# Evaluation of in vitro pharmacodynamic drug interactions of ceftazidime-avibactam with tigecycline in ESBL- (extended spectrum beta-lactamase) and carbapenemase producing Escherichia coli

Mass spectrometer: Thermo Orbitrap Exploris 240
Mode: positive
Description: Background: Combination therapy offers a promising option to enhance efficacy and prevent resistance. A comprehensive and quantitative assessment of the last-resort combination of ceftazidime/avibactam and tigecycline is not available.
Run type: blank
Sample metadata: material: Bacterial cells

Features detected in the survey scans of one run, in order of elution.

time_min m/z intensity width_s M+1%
16.12 83.060 1.4e5 42 -
16.12 600.467 1.4e4 37 -
16.12 189.052 1.4e4 22 -
16.12 275.139 1.3e4 6 -
16.14 494.811 1.1e5 4 -
16.14 303.883 8.1e4 5 -
16.14 72.044 1.4e4 63 -
16.15 120.065 4.1e5 12 -
16.15 181.133 1.2e5 472 -
16.15 409.966 2.8e4 17 -
16.15 193.097 1.6e4 17 -
16.19 185.983 4.1e4 120 -
16.19 192.077 1.3e4 41 -
16.20 104.070 2.2e5 122 -
16.22 139.048 1.6e4 194 -
16.22 184.073 1.5e4 10 -
16.22 225.160 1.4e4 23 -
16.23 520.332 1.4e4 26 -
16.25 165.066 1.4e4 8 -
16.25 118.122 1.3e4 14 -
16.26 167.081 2.1e4 23 -
16.26 228.416 2.1e4 17 -
16.28 317.900 1.5e4 16 -
16.28 98.096 1.3e4 40 -
16.29 195.113 4.6e4 19 -
16.29 707.490 1.3e4 11 -
16.31 467.801 1.9e4 36 -
16.31 138.066 1.5e4 27 -
16.31 124.075 1.3e4 9 -
16.33 106.050 1.1e5 9 -
16.34 196.126 1.8e4 112 -
16.34 410.300 1.4e4 25 -
16.36 74.060 2.4e5 19 -
16.36 494.811 1.4e5 6 -
16.36 303.884 1.0e5 9 -
16.36 470.811 5.1e4 17 -
16.36 492.816 3.4e4 17 -
16.36 488.822 2.6e4 42 -
16.36 299.889 2.1e4 40 -
16.36 214.253 1.3e4 9 -
16.36 116.053 1.2e4 16 -
16.37 84.081 1.7e5 7 8
16.37 83.060 1.2e5 14 -
16.37 193.133 1.3e4 19 -
16.39 120.065 4.1e5 46 -
16.39 132.065 2.5e5 60 -
16.39 181.097 4.7e4 7 -
16.40 186.956 2.2e4 20 -
16.40 319.284 1.8e4 36 -
16.42 167.154 1.5e4 140 -
16.43 415.298 1.6e4 27 60
16.43 354.932 1.4e4 22 -
16.43 336.310 1.2e4 30 -
16.45 178.097 1.6e4 90 -
16.45 140.962 1.4e4 51 -
16.46 117.074 1.8e5 8 -
16.46 614.483 1.5e4 11 -
16.46 277.154 1.4e4 21 -
16.46 177.077 1.4e4 11 -
16.46 178.086 1.3e4 8 -
16.48 270.192 1.3e4 28 -
16.50 507.843 2.0e4 20 -
16.50 187.144 1.3e4 17 -
16.50 144.957 1.3e4 41 -
16.50 198.132 1.3e4 23 -
16.51 90.091 6.1e4 548 -
16.51 146.980 1.6e4 17 -
16.51 250.178 1.4e4 9 -
16.51 139.050 1.4e4 22 -
16.51 175.086 1.4e4 59 -
16.51 275.139 1.3e4 24 -
16.51 707.490 1.3e4 6 -
16.51 255.134 1.3e4 64 -
16.53 84.044 7.5e4 86 -
16.53 122.071 4.7e4 34 -
16.53 112.050 1.6e4 27 -
16.53 233.078 1.3e4 64 -
16.54 508.827 2.1e4 21 -
16.54 491.818 1.5e4 12 -
16.54 238.155 1.4e4 40 -
16.56 214.118 1.3e4 33 -
16.57 84.081 1.7e5 10 -
16.59 490.817 5.9e4 11 -
16.59 158.961 4.7e4 50 -
16.59 504.833 2.6e4 32 -
16.59 169.061 1.4e4 55 -
16.60 105.074 1.6e4 56 -
16.60 123.103 1.5e4 68 -
16.63 208.133 1.5e4 11 -
16.65 173.078 6.4e4 296 -
16.65 89.042 2.3e4 75 -
16.65 188.128 1.3e4 6 -
16.66 74.096 3.3e5 20 -
16.66 60.044 1.7e5 56 -
16.66 100.076 1.7e5 51 -
16.66 83.060 1.5e5 20 -
16.66 106.050 1.1e5 22 -
16.66 122.071 4.5e4 7 -
16.66 133.086 1.7e4 230 -
16.66 149.071 1.6e4 124 -
16.66 186.221 1.6e4 109 -
16.66 211.164 1.5e4 83 -
16.66 147.084 1.4e4 13 -
16.66 217.118 1.3e4 11 -
16.68 291.134 1.5e4 26 -
16.68 466.680 1.4e4 8 -
16.70 84.960 1.5e4 48 -
16.70 60.055 1.4e4 19 -
16.70 271.129 1.3e4 7 -
16.70 116.053 1.3e4 29 -
16.71 138.066 1.4e4 26 -
16.71 180.904 1.4e4 14 -
16.71 200.972 1.3e4 61 -
16.73 353.252 2.4e4 33 -
16.74 255.134 1.4e4 18 -
16.76 176.082 1.4e4 44 -
16.76 80.948 1.4e4 40 -
16.76 224.095 1.4e4 49 -
16.77 143.959 1.5e4 36 -
16.77 132.105 1.4e4 18 -
16.77 64.016 1.2e4 47 -
16.79 74.060 2.5e5 20 -
16.79 148.087 1.3e4 14 -
16.79 289.154 1.3e4 25 -
16.79 245.095 1.3e4 87 -
16.80 275.139 1.3e4 57 -
16.80 225.160 1.3e4 17 -
16.82 60.044 1.7e5 11 -
16.82 106.050 1.1e5 21 -
16.82 237.123 1.6e4 224 -
16.83 130.050 1.8e5 27 -
16.83 174.076 1.6e4 86 -
16.83 96.055 1.3e4 31 -
16.85 195.113 4.7e4 16 -
16.85 245.149 1.5e4 16 -
16.85 91.052 1.3e4 13 -
16.88 208.108 1.6e4 89 -
16.88 182.985 1.3e4 20 -
16.90 202.107 1.5e4 13 -
16.90 85.084 1.4e4 29 -
16.93 195.113 4.9e4 9 -
16.93 163.086 1.4e4 10 -
16.93 187.144 1.3e4 12 -
16.93 213.087 1.3e4 11 -
16.94 151.035 1.2e5 45 -
16.94 251.185 1.7e4 77 -
16.94 163.098 1.6e4 45 -
16.94 408.368 1.3e4 13 -
16.96 153.033 1.9e4 31 -
16.96 87.092 1.3e4 23 -
16.99 83.060 1.3e5 36 -
16.99 186.112 1.7e4 66 -
17.00 494.811 8.2e4 6 -
17.00 490.817 7.0e4 17 -
17.00 158.961 4.1e4 14 -
17.00 470.811 2.2e4 17 -
17.00 488.822 2.1e4 22 -
17.00 492.816 1.7e4 17 -
17.00 467.801 1.6e4 21 -
17.00 244.137 1.5e4 86 -
17.00 186.956 1.5e4 15 -
17.00 299.889 1.4e4 11 -
17.00 128.019 1.4e4 41 -
17.02 74.060 2.3e5 10 4
17.02 117.067 1.9e4 65 -
17.02 127.123 1.6e4 83 -
17.02 216.123 1.4e4 34 -
17.03 353.252 1.4e4 24 -
17.03 214.253 1.2e4 26 -
17.05 181.097 5.2e4 56 -
17.05 353.586 1.8e4 16 -
17.05 152.036 1.7e4 34 -
17.07 195.112 4.3e4 6 -
17.07 110.009 2.2e4 42 -
17.07 153.138 1.5e4 104 -
17.07 319.284 1.5e4 19 -
17.07 194.129 1.4e4 67 -
17.07 106.068 1.3e4 25 -
17.07 160.087 1.3e4 5 -
17.08 168.113 1.7e4 85 -
17.10 99.092 3.4e4 31 -
17.10 228.419 1.8e4 8 -
17.10 131.089 1.5e4 30 -
17.11 140.070 3.1e4 34 -
17.13 74.060 2.4e5 5 -
17.13 84.081 1.7e5 12 -
17.13 124.075 1.3e4 43 -
17.16 508.827 1.8e4 30 -
17.16 72.044 1.5e4 58 -
17.19 195.113 4.5e4 5 -
17.19 415.632 1.6e4 9 -
17.20 84.081 1.6e5 10 -
17.20 243.279 4.9e4 165 -
17.20 164.930 1.7e4 22 -
17.20 686.200 1.5e4 15 -
17.20 212.111 1.4e4 52 -
17.20 255.134 1.3e4 14 -
17.22 85.076 3.2e4 292 -
17.24 215.125 1.5e4 22 -
17.24 68.049 1.4e4 37 -
